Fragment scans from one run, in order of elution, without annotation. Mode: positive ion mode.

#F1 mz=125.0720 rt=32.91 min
42.0348: 100.0
43.0306: 10.3
44.0149: 2.0
58.0633: 5.1
84.0428: 27.0
107.0572: 22.7
108.0559: 25.8
125.0718: 38.2

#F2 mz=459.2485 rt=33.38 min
45.0455: 100.0
57.0347: 4.8
89.0582: 7.5
119.0845: 12.6
123.0424: 3.8
181.1048: 1.1
213.1531: 6.2
219.1716: 11.4
251.1254: 14.0
251.1750: 1.4
441.7884: 2.6
442.1620: 6.1
442.7911: 4.8

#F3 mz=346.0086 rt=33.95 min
99.0421: 12.8
99.0902: 10.7
112.0988: 95.9
113.1063: 31.9
115.1239: 12.8
116.9853: 10.6
140.0007: 12.6
155.0259: 12.1
156.9790: 14.2
168.0323: 29.5
171.0534: 13.5
183.9911: 10.8
186.0448: 15.6
199.0147: 23.7
212.0222: 17.4
227.1684: 12.7
241.0268: 11.3
258.0299: 100.0
259.0339: 11.7
302.0209: 32.2
303.0253: 16.9
310.0522: 10.6

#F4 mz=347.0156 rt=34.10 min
113.1076: 100.0
124.9938: 14.6
138.9938: 11.1
141.0138: 12.9
153.0112: 16.0
155.0238: 33.7
169.0363: 22.5
171.0563: 28.9
183.9898: 10.2
187.0517: 43.4
215.0469: 31.3
216.0356: 17.2
232.1384: 13.5
241.0266: 13.6
257.0216: 28.9
259.0356: 42.4
267.2880: 12.7
285.0192: 41.1
301.0128: 15.9
302.0140: 10.7
303.0212: 75.0
347.0198: 52.5

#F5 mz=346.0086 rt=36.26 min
45.0454: 43.6
59.0459: 36.4
74.0612: 22.6
102.9485: 29.2
112.0979: 90.2
113.1090: 46.7
132.0001: 30.7
156.9820: 29.4
168.0331: 69.6
171.0198: 28.9
186.0079: 47.0
187.0511: 83.9
199.0148: 67.9
212.0242: 26.0
214.0395: 52.8
219.1034: 24.0
229.9966: 54.7
243.0006: 66.2
258.0294: 100.0
284.0081: 26.8
302.0168: 35.0
303.0275: 40.4

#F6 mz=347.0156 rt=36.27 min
45.0462: 32.7
99.0935: 24.0
107.0621: 21.7
111.9855: 19.8
113.1056: 44.3
141.1046: 15.8
153.0088: 17.4
182.9806: 9.9
187.0504: 33.4
195.0206: 37.7
197.0346: 9.7
213.0308: 27.7
215.0452: 19.0
241.0245: 26.0
255.8653: 10.9
257.0186: 14.0
258.0280: 7.9
259.0386: 27.2
285.0182: 64.5
286.0143: 9.8
303.0236: 100.0
347.0143: 16.6

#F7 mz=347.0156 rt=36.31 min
72.0808: 17.3
113.1059: 44.5
128.0175: 8.0
160.9672: 11.0
167.0248: 13.0
171.0508: 8.2
172.0169: 15.5
175.0731: 9.4
187.0535: 100.0
188.0531: 7.8
195.0242: 11.3
197.0385: 31.4
212.9944: 12.9
213.0276: 28.7
215.0467: 18.5
216.0523: 9.2
241.0275: 12.9
259.0312: 19.8
285.0181: 17.6
303.0229: 13.3
303.0570: 8.0
347.0150: 13.6

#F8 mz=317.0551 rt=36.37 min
45.0441: 3.7
68.0490: 10.8
71.0832: 3.6
126.0593: 19.3
127.0436: 9.2
213.0434: 34.4
227.0540: 11.2
227.2064: 10.9
255.0521: 11.2
256.0558: 3.8
271.0478: 100.0
271.1103: 1.3
271.1443: 1.5
272.0509: 7.6
299.0407: 16.5
300.0382: 1.8
315.1748: 2.0
317.0547: 78.7

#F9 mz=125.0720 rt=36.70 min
43.0377: 5.2
44.0135: 25.1
44.0363: 1.9
66.0431: 1.0
69.0572: 19.6
81.0687: 13.6
84.0454: 100.0
84.0836: 2.0
95.0579: 10.7
108.0762: 10.1
125.0754: 39.3

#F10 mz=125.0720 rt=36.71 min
42.0348: 100.0
44.0153: 2.7
84.0436: 79.8

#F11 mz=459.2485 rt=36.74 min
45.0457: 100.0
119.0839: 11.7
135.0802: 1.4
163.1104: 3.6
229.1810: 3.1
241.2173: 1.8
281.1667: 2.8
328.1576: 1.4
344.1763: 4.0
361.0246: 3.2
415.2063: 10.2
441.7884: 1.1

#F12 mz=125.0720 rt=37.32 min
42.0341: 100.0
63.0552: 2.8
67.0174: 1.9
83.0571: 54.2
83.0850: 4.0
84.0478: 72.1
125.0700: 89.8

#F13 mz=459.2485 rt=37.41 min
45.0454: 100.0
57.0329: 16.5
119.0865: 6.8
120.0860: 2.3
121.0481: 10.0
306.9929: 1.2
317.8414: 1.2
361.0171: 12.7
371.8345: 1.7
397.2094: 2.1
415.3051: 3.2
442.7990: 4.3
443.2836: 2.2

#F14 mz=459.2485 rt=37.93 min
45.0448: 100.0
57.0689: 4.8
107.0827: 2.4
119.0830: 6.0
133.0652: 5.4
133.0827: 4.2
135.0788: 21.1
157.0438: 7.8
255.1200: 2.9
269.9215: 2.6
309.2766: 2.4
412.9400: 10.2
415.8838: 5.8

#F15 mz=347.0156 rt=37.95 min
45.0460: 69.2
113.1058: 89.6
114.1089: 38.2
141.0125: 15.1
153.0077: 33.4
155.0260: 83.9
169.0390: 31.0
171.0544: 49.9
187.0517: 82.0
195.0174: 15.6
197.0344: 100.0
199.0118: 20.4
213.0319: 48.3
215.0480: 45.8
215.9385: 15.2
216.0448: 11.8
241.0243: 40.1
259.0361: 71.6
286.9925: 16.3
303.0273: 60.8
310.3115: 8.1
347.0175: 51.8

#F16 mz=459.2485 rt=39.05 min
45.0448: 100.0
119.0842: 8.6
135.0785: 12.0
251.1235: 1.8
305.8632: 6.4
315.9970: 13.4
316.0480: 1.1
382.9724: 1.8
403.1931: 2.1
415.3018: 3.9
441.7944: 4.2

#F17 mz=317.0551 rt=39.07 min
59.0603: 7.1
97.0657: 6.0
127.1101: 2.1
137.0528: 7.6
185.0495: 7.8
191.0722: 1.9
213.0474: 11.6
227.0564: 5.1
239.1816: 5.3
259.0589: 9.2
271.0471: 92.9
271.9649: 2.5
299.0423: 23.2
317.0548: 100.0

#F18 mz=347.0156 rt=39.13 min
45.0449: 48.4
67.0521: 16.9
84.9600: 8.4
113.1074: 100.0
123.0856: 17.3
153.0112: 23.7
169.0411: 10.8
171.0553: 11.2
185.0304: 6.9
187.0528: 97.6
188.1971: 2.7
195.0178: 6.4
197.0396: 2.2
201.0311: 15.5
213.0316: 40.7
215.0447: 46.7
216.0486: 18.4
243.0084: 3.3
257.0069: 6.7
259.0354: 30.2
303.0188: 29.8
347.0144: 30.2

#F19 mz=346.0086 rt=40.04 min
55.9353: 18.6
100.9553: 16.0
110.9884: 24.8
112.0997: 79.1
112.9916: 21.1
113.1068: 19.6
132.0036: 22.7
142.9661: 17.2
154.0153: 15.0
156.0322: 17.8
168.0371: 17.2
186.0099: 17.2
186.0454: 17.5
187.0510: 30.9
197.0329: 14.2
199.0142: 46.5
212.0199: 33.3
215.0457: 34.6
229.9964: 17.1
243.0032: 26.6
258.0300: 100.0
302.0208: 34.0

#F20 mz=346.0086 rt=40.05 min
112.0980: 91.5
112.9913: 19.3
113.1073: 60.2
143.0262: 18.4
154.0206: 49.9
156.9822: 18.9
158.9970: 21.1
175.9521: 23.0
183.9920: 25.9
186.0075: 23.9
187.0521: 33.6
196.0309: 16.4
197.0345: 23.0
199.0134: 51.1
212.0220: 26.3
222.0176: 18.5
241.0246: 15.5
243.0059: 46.6
255.1201: 27.9
258.0287: 100.0
284.0153: 15.3
285.0099: 26.8

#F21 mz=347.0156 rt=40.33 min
44.0208: 46.1
112.1009: 66.4
113.1056: 91.2
126.9880: 36.0
143.0239: 14.3
153.9927: 31.0
169.0024: 30.7
177.0560: 17.2
187.0540: 78.2
195.0202: 57.6
197.0350: 38.0
200.0039: 14.8
200.1358: 14.5
212.0247: 15.4
215.0456: 64.9
216.0693: 11.9
236.9851: 22.5
241.0238: 15.2
259.0342: 59.6
291.2049: 12.9
303.0236: 100.0
347.0129: 22.7

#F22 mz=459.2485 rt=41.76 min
45.0451: 100.0
45.0711: 3.1
72.0419: 3.3
119.0857: 1.3
135.0797: 12.8
136.0751: 6.1
137.0546: 4.2
165.0554: 4.7
179.0991: 2.5
183.0585: 8.0
224.0978: 2.3
235.2454: 2.9
271.0847: 5.0
319.2609: 3.1
347.0081: 12.2
357.9993: 2.1
412.8330: 1.7
414.0713: 5.9
416.2007: 5.3
441.8038: 2.0

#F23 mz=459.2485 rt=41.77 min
45.0449: 100.0
59.0612: 3.6
67.0542: 2.5
83.0864: 8.1
106.0841: 3.2
118.1504: 2.5
119.0845: 43.1
123.0397: 5.2
135.0816: 5.0
138.0633: 3.7
145.1060: 5.0
153.0876: 1.9
164.9264: 2.6
181.0816: 5.2
192.1104: 8.4
193.1193: 3.1
210.1837: 7.6
217.0302: 3.9
269.1326: 3.5
412.9472: 2.2
414.8889: 2.1
441.7996: 6.3

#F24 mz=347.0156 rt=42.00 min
44.0480: 22.9
45.0450: 63.0
113.1062: 95.6
138.9925: 26.8
153.0085: 13.5
159.0220: 17.2
168.0331: 28.2
169.0029: 48.3
185.0349: 42.9
186.0423: 16.4
187.0548: 54.2
195.0191: 39.3
197.0357: 100.0
213.0282: 22.3
215.0452: 55.5
239.1272: 31.0
257.0235: 51.2
259.0284: 42.9
285.0164: 66.7
303.0239: 62.0
305.9966: 23.9
347.0168: 39.7

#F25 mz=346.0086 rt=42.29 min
70.0649: 36.5
91.0642: 10.3
110.9751: 12.2
112.0985: 96.3
144.0080: 16.8
156.0883: 22.9
167.0253: 12.8
168.0350: 30.3
182.9825: 17.6
184.0279: 15.8
187.0459: 20.5
197.0311: 24.6
199.0162: 37.5
199.9857: 10.6
212.0228: 13.6
215.0628: 21.6
243.0044: 13.9
258.0288: 100.0
285.0166: 14.6
301.9878: 11.6
302.0172: 32.2
303.0256: 11.8

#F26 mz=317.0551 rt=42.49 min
45.0447: 10.3
58.0711: 5.4
59.0595: 10.7
89.9212: 7.2
93.0686: 22.9
93.0933: 1.6
154.9653: 4.3
169.0506: 6.0
169.0870: 16.3
195.0292: 7.1
213.0435: 26.9
256.2654: 6.7
271.0476: 100.0
299.0464: 13.0
317.0565: 92.5

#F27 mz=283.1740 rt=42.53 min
43.0086: 4.3
45.0343: 100.0
45.0626: 16.9
73.0640: 9.3
89.0580: 55.4
107.0860: 2.1
111.0417: 5.0
131.0824: 8.4
133.0831: 1.2
133.0998: 7.4
165.0884: 10.3
177.0888: 15.4
218.2609: 2.8
283.1765: 8.6

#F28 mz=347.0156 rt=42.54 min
45.0441: 34.1
70.0664: 49.1
99.0927: 39.3
113.1061: 81.5
141.0093: 32.8
141.1014: 33.5
143.0263: 42.6
153.0087: 21.2
155.0268: 69.2
169.0378: 43.0
171.0586: 26.8
173.0390: 29.9
179.1069: 21.6
187.0512: 56.5
197.0370: 29.6
200.0167: 34.3
215.0479: 80.4
241.0250: 40.7
259.0319: 62.2
285.0154: 44.5
303.0228: 100.0
347.0130: 70.9

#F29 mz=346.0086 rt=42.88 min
57.0714: 30.7
112.0985: 100.0
113.1047: 19.3
126.1325: 21.0
138.9951: 21.2
155.9978: 14.5
168.0321: 72.6
171.0515: 18.4
186.0447: 32.5
187.0531: 44.7
187.9970: 18.2
197.0345: 42.0
199.0169: 20.3
212.0238: 80.3
213.0288: 21.4
214.0567: 18.3
240.0096: 15.7
243.0102: 17.4
258.0279: 44.7
259.0359: 22.6
302.0168: 44.4
303.0226: 64.4

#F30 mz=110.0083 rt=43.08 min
42.0349: 14.6
68.9821: 100.0
69.0442: 27.6
93.0496: 13.9

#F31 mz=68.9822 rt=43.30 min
41.0399: 100.0

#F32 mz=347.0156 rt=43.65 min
45.0439: 23.2
99.0903: 12.0
112.0980: 44.5
113.1058: 50.2
143.0194: 16.4
145.0227: 20.2
155.0256: 12.6
169.0328: 15.5
170.0425: 7.5
187.0516: 100.0
197.0357: 62.7
213.0305: 7.4
215.0488: 70.2
224.0178: 12.5
231.8938: 21.2
232.0080: 13.2
243.0065: 11.3
244.0072: 17.9
259.0347: 16.5
285.0114: 21.1
303.0276: 48.2
347.0190: 38.1

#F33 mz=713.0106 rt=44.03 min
45.0466: 6.2
97.0642: 19.5
97.1033: 1.2
171.1384: 11.0
241.0379: 5.1
247.0859: 1.6
315.0688: 4.8
350.2984: 6.8
355.0090: 9.9
357.0088: 19.0
357.6848: 3.3
358.0017: 1.7
358.9923: 12.3
359.0114: 10.9
367.7709: 0.5
625.3740: 6.2
713.0114: 100.0

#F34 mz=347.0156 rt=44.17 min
45.0439: 9.2
71.0838: 16.6
97.0741: 16.4
112.0991: 32.3
113.1074: 100.0
169.0406: 11.9
171.0580: 8.9
187.0516: 42.4
188.0549: 12.7
195.0213: 10.6
197.0355: 53.3
198.0409: 12.4
213.0278: 15.8
215.0459: 31.9
241.0273: 16.6
257.0251: 9.5
273.0967: 8.8
284.2005: 24.4
285.0161: 40.7
299.3077: 13.5
303.0283: 91.2
347.0116: 19.0

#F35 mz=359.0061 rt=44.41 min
45.0451: 60.0
71.0328: 13.2
99.0457: 12.3
116.0720: 44.8
139.0747: 14.5
143.0822: 16.2
160.0627: 16.7
177.0874: 100.0
199.9502: 15.5
207.0982: 19.0
247.0928: 93.7
252.9828: 20.1
254.9932: 17.4
266.1425: 24.4
266.9951: 10.1
271.1444: 12.1
290.8618: 11.1
298.9806: 40.9
299.9905: 17.1
313.0037: 48.5
339.0350: 31.9
359.0112: 79.2

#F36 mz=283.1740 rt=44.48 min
45.0346: 100.0
45.0645: 1.7
69.0429: 5.0
89.0596: 36.5
111.0436: 12.0
123.0800: 1.0
133.0880: 17.9
177.0865: 11.0
237.1259: 6.5

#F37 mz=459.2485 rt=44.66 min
45.0455: 100.0
46.0477: 7.9
89.0587: 5.0
116.1104: 1.2
119.0837: 34.7
291.1086: 5.8
329.3401: 1.9
372.9539: 1.2
386.9698: 4.3
394.8224: 3.2
415.2146: 2.3

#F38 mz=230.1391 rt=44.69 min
57.0711: 6.8
83.0631: 17.3
83.1036: 0.7
84.9572: 2.6
107.0541: 18.1
112.9892: 8.5
124.0830: 14.9
140.1024: 7.4
189.1138: 9.5
190.0625: 1.7
213.1052: 12.8
230.1389: 100.0

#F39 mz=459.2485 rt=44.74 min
45.0455: 100.0
119.0842: 22.6
165.0480: 10.6
237.1087: 2.3
281.1317: 7.1
311.1390: 4.5
338.9946: 2.6
404.8353: 1.1
414.1890: 4.0
415.2175: 6.6
442.0977: 3.8

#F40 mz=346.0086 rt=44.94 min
70.0646: 52.7
97.9661: 21.1
112.0993: 82.8
113.1058: 35.3
156.9816: 19.9
158.0074: 18.9
168.0352: 51.8
186.0072: 85.5
186.0433: 67.9
187.0510: 28.9
197.0362: 32.4
198.0078: 23.3
199.0135: 79.9
212.0216: 21.8
213.0467: 23.6
215.0484: 28.5
241.0223: 25.6
242.9773: 18.3
258.0263: 100.0
285.2933: 21.3
285.9933: 22.2
303.0273: 71.9

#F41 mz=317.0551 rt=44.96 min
44.0504: 11.5
44.0682: 1.7
88.0745: 3.8
116.0666: 6.8
169.0549: 8.6
213.0459: 8.3
213.2489: 1.1
214.0441: 4.0
217.1340: 7.7
229.0340: 2.4
243.0473: 6.6
258.0354: 4.0
271.0509: 100.0
272.0483: 5.9
281.2610: 6.7
299.0431: 34.9
299.1048: 1.3
308.8192: 2.0
317.0525: 72.0

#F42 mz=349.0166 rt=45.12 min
112.0995: 7.1
140.9953: 6.0
143.0108: 6.8
145.9732: 6.1
159.0061: 5.6
161.9690: 8.5
169.0283: 7.4
171.0417: 37.9
187.0013: 17.8
187.0358: 5.3
189.9629: 17.4
201.0172: 7.2
202.0233: 7.2
213.0163: 7.0
215.0315: 100.0
217.0493: 6.2
233.0101: 5.2
245.0070: 10.6
259.0217: 19.0
261.0373: 38.5
305.0250: 49.6
349.0180: 56.5

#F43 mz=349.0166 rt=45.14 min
112.0993: 8.0
144.9668: 4.6
157.0272: 5.9
169.0288: 5.7
171.0407: 20.8
174.0020: 5.4
186.9992: 24.8
187.0453: 6.0
189.9636: 7.6
199.0323: 4.1
201.0140: 8.6
213.0124: 5.2
215.0316: 100.0
216.0358: 6.5
233.0050: 16.8
243.0243: 5.4
245.0068: 5.5
246.0132: 8.9
259.0212: 19.0
261.0378: 54.2
305.0270: 44.2
349.0163: 60.1

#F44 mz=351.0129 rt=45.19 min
116.0705: 26.9
122.1046: 13.8
147.0225: 8.6
152.0661: 11.4
158.0128: 20.1
169.0023: 12.8
170.9865: 14.3
171.0223: 15.9
173.0384: 81.0
188.9971: 17.9
203.0243: 8.6
217.0270: 100.0
218.0284: 21.8
219.0412: 15.4
234.9985: 11.2
247.0016: 8.9
261.0153: 62.1
263.0322: 85.0
264.0279: 9.3
307.0202: 99.8
308.0237: 13.1
351.0136: 84.4

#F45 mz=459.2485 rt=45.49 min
45.0457: 100.0
46.0430: 5.5
119.0844: 42.2
119.1241: 1.0
129.0583: 1.3
135.0795: 10.3
149.0973: 6.8
153.0921: 2.8
195.0911: 7.4
210.1820: 11.0
211.0893: 17.7
211.1505: 1.1
220.1660: 13.4
329.3208: 1.1
361.0159: 22.7
366.8338: 5.1
415.2086: 8.9
441.7947: 6.8

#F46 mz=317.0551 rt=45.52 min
58.0712: 3.1
70.0634: 1.8
106.0843: 2.9
169.0567: 7.3
181.1203: 8.8
213.0467: 22.0
243.0552: 18.1
255.0517: 9.0
267.2031: 9.5
271.0470: 77.4
271.1071: 1.8
271.1446: 1.6
272.0521: 6.3
299.0412: 15.1
317.0575: 100.0

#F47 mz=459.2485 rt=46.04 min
45.0192: 2.1
45.0453: 100.0
45.0750: 2.1
55.0172: 2.2
119.0852: 16.6
151.0698: 6.3
239.1186: 5.9
336.1263: 10.2
339.0400: 2.4
412.9995: 7.5
413.0424: 1.1
416.2099: 6.1
418.9889: 13.0

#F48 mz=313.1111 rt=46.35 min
56.0476: 9.5
57.0694: 9.9
91.0530: 20.0
149.0240: 8.2
164.8685: 8.9
181.0547: 14.7
181.0821: 11.6
210.0965: 3.1
211.1161: 7.2
224.0984: 8.2
231.2076: 6.3
238.0966: 3.9
254.8660: 6.2
255.0628: 0.5
255.1015: 16.3
271.1845: 2.6
294.0643: 7.9
296.0812: 2.4
313.1097: 100.0

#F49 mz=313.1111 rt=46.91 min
59.0740: 8.9
86.0594: 5.4
109.0673: 10.9
123.0536: 3.8
135.0513: 2.4
138.0512: 1.8
158.0926: 7.3
178.0549: 4.7
183.0588: 4.6
189.0582: 3.5
195.0743: 2.7
209.0948: 6.8
209.1893: 3.1
210.8747: 4.7
223.1123: 7.8
249.1410: 5.1
251.1083: 6.6
254.8677: 5.7
255.1035: 11.3
256.0904: 3.0
296.0805: 5.0
313.1096: 100.0

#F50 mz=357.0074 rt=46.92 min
56.0461: 4.6
98.0838: 5.5
131.0821: 8.3
143.0812: 19.2
169.9572: 4.6
193.0805: 3.6
197.9533: 3.8
201.0851: 6.4
226.1797: 3.7
230.0870: 3.9
247.0140: 3.9
247.0913: 52.9
248.0965: 6.7
253.9976: 9.4
267.0135: 9.9
287.8919: 5.3
296.9847: 57.4
310.9991: 29.2
312.0004: 3.2
313.0114: 3.1
339.3362: 7.1
357.0051: 100.0

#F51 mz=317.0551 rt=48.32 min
45.0461: 17.4
56.0484: 11.4
213.0457: 13.2
213.0643: 15.3
230.9141: 7.8
243.0518: 6.6
255.0663: 2.4
271.0478: 51.0
271.8824: 2.7
273.0891: 15.1
273.1408: 0.5
299.0388: 4.4
301.7448: 2.4
317.0573: 100.0

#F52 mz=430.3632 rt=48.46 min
45.0457: 100.0
59.0598: 7.8
109.9118: 2.5
143.0686: 1.3
179.1378: 6.4
241.1567: 4.3
295.9317: 1.3
296.9792: 2.7
310.9602: 1.0
323.9344: 3.0
324.9398: 1.8
356.9036: 2.6
383.9698: 10.5
384.9604: 13.9

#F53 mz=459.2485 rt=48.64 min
45.0446: 100.0
119.0837: 9.9
214.1420: 4.3
214.9147: 20.7
251.1209: 6.6
345.8573: 8.0
361.1409: 5.7
395.9575: 21.0
415.2064: 7.5
415.9205: 2.2
442.7909: 2.3

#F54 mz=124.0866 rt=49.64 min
41.0384: 13.8
42.0341: 30.2
42.0594: 0.8
52.0168: 3.2
79.0549: 12.0
81.0545: 8.8
82.9274: 9.5
83.0605: 69.8
106.0632: 18.4
107.0603: 7.8
124.0841: 100.0

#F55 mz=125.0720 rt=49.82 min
42.0348: 87.5
43.0188: 40.3
58.0640: 55.2
84.0440: 100.0
84.0630: 72.4
84.0803: 54.5
110.0846: 37.1

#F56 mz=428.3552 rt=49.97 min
45.0460: 100.0
45.0734: 4.3
84.0897: 35.5
141.0857: 25.8
152.9429: 77.5
152.9845: 3.4
280.1628: 9.5
322.0489: 61.9
330.3106: 6.9

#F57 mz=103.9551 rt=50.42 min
42.0356: 84.3
42.0603: 3.6
60.0819: 100.0
77.0111: 40.6

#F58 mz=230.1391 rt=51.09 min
42.0326: 20.6
43.0557: 33.6
118.0663: 19.1
148.0838: 100.0
148.1171: 9.8
149.0811: 78.5
172.0855: 16.8
208.7830: 19.2
213.1093: 17.2
230.1387: 38.6

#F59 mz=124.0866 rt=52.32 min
42.0350: 100.0
67.0532: 13.3
82.0391: 5.4
83.0597: 78.0
124.0848: 66.0

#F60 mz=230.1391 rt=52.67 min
66.0324: 5.5
84.9562: 5.7
122.0583: 17.0
122.0949: 0.6
124.0869: 45.0
148.0838: 3.9
156.8890: 9.9
172.0846: 10.4
195.1056: 10.4
213.0669: 12.8
230.1397: 100.0

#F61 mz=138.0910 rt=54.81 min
67.0539: 79.1
69.0696: 18.6
79.0531: 15.3
80.0507: 3.5
82.0643: 3.4
83.0533: 9.8
93.0667: 17.9
95.0713: 10.2
120.0784: 7.6
121.0881: 100.0

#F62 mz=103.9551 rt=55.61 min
45.0577: 67.1
59.0718: 61.4
60.0815: 100.0
72.0804: 47.3

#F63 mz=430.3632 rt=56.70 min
45.0449: 100.0
113.0583: 10.1
156.0748: 13.7
173.1328: 11.9
275.1314: 7.5
339.9626: 7.3
343.0214: 5.3
370.9675: 2.5
384.9659: 8.2

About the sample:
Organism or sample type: Homo sapiens
MS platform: 6545 Q-TOF LC/MS
Title: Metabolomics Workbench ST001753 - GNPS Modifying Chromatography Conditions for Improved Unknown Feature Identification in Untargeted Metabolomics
